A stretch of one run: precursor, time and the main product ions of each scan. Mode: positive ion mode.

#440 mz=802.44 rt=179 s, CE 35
peak_mz = 585.63 584.72 583.67 477.49 476.78 475.92 369.78 368.88 261.91 261.22
I(rel) = 38.55 100.00 18.23 67.58 50.63 35.96 66.31 68.51 27.83 13.54

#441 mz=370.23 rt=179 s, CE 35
peak_mz = 355.05 353.93 353.00 351.97 329.96 329.13 328.05 327.05 325.00 311.18
I(rel) = 35.33 18.33 23.14 60.45 17.85 100.00 25.15 43.92 74.90 25.71

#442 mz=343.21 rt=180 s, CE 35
peak_mz = 343.30 327.26 325.73 324.91 314.85 301.83 298.06 297.01 285.34 252.68
I(rel) = 13.02 13.42 14.73 100.00 12.78 72.02 31.01 45.04 15.71 11.68

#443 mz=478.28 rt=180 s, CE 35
peak_mz = 478.34 459.44 442.06 437.90 437.08 436.31 432.96 431.75 416.63 362.18
I(rel) = 50.73 35.25 52.25 53.32 83.50 100.00 25.71 31.20 36.47 33.28

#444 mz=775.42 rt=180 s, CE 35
peak_mz = 756.56 693.65 626.05
I(rel) = 100.00 84.96 30.86

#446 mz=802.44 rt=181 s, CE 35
peak_mz = 585.71 585.03 584.07 582.92 477.27 476.45 475.14 369.34 262.01 261.21
I(rel) = 15.28 44.82 50.05 6.21 66.89 38.35 13.78 100.00 19.15 10.41

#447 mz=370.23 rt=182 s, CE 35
peak_mz = 358.82 355.01 352.02 351.14 346.87 328.93 325.14 323.88 311.32 310.33
I(rel) = 16.55 33.84 25.00 11.83 17.55 100.00 27.66 18.03 25.02 13.89

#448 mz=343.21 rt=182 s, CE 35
peak_mz = 331.68 328.95 328.17 325.93 325.05 302.82 301.85 297.79 297.07 280.25
I(rel) = 10.82 14.04 21.12 15.34 100.00 11.88 64.94 13.07 51.90 11.32

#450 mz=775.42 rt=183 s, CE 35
peak_mz = 728.39 690.70 614.57
I(rel) = 26.17 31.01 100.00

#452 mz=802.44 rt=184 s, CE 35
peak_mz = 585.35 584.29 582.97 477.52 476.66 475.52 369.90 369.24 368.38 261.89
I(rel) = 100.00 74.27 18.09 78.56 83.69 14.56 40.77 95.41 19.76 28.27

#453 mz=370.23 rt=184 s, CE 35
peak_mz = 355.07 354.27 351.98 345.61 328.88 327.13 325.05 324.08 311.30 307.39
I(rel) = 24.62 22.83 52.20 21.91 76.51 29.83 100.00 41.58 29.66 29.05

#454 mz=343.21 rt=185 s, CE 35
peak_mz = 328.85 327.90 327.12 325.87 325.13 314.69 301.87 279.91 261.29 234.68
I(rel) = 37.77 17.63 25.46 28.37 100.00 17.10 93.07 13.35 41.50 22.50

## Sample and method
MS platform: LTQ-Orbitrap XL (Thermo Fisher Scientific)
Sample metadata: blank injection
Project: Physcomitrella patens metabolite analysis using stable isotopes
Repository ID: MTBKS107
